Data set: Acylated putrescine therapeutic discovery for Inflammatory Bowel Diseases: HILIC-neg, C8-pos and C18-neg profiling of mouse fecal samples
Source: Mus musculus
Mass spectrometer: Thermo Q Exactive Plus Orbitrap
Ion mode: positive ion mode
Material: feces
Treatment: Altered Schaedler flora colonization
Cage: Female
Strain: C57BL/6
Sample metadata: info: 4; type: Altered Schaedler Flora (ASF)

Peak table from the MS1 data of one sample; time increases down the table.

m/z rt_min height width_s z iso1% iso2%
467.279 4.75 1.6e6 4 1 34 -
488.298 4.75 1.3e6 4 1 16 -
533.267 4.75 7.6e5 5 - - -
500.358 4.75 3.3e5 6 - - -
558.379 4.76 1.8e6 5 1 39 -
351.180 4.76 1.6e6 4 1 21 -
530.347 4.76 9.8e5 3 1 42 -
584.394 4.76 7.9e5 5 - - -
994.586 4.76 7.6e5 3 1 66 -
600.467 4.76 5.8e5 5 - - -
510.290 4.76 4.9e5 5 - - -
456.332 4.76 4.0e5 7 - - -
1035.612 4.76 3.7e5 4 - - -
644.493 4.76 3.7e5 3 1 40 -
556.442 4.76 8.2e5 8 - - -
574.374 4.76 4.2e5 5 1 44 -
407.336 4.76 3.1e5 6 - - -
1012.595 4.76 3.1e5 2 - - -
569.339 4.77 1.2e6 5 - - -
472.363 4.77 8.5e5 7 1 32 -
319.190 4.77 6.3e5 4 - - -
503.350 4.77 4.1e5 4 - - -
690.463 4.77 6.8e5 5 2 47 -
993.558 4.77 5.1e5 2 - - -
534.271 4.77 3.8e5 4 - - -
532.272 4.77 3.3e5 4 - - -
428.337 4.78 8.6e5 8 1 37 -
508.339 4.78 5.9e5 4 - - -
525.245 4.78 4.5e5 4 - - -
681.978 4.78 3.6e5 5 - - -
311.258 4.78 9.7e5 4 - - -
689.962 4.78 7.8e5 6 - - -
237.221 4.78 5.4e5 5 1 17 -
570.341 4.78 4.3e5 5 - - -
363.196 4.79 4.4e5 5 1 19 -
358.241 4.79 1.5e6 6 - - -
637.450 4.79 1.3e6 5 - - -
616.440 4.79 3.7e5 6 - - -
308.256 4.80 1.5e6 3 1 22 -
681.475 4.80 4.8e5 5 1 28 -
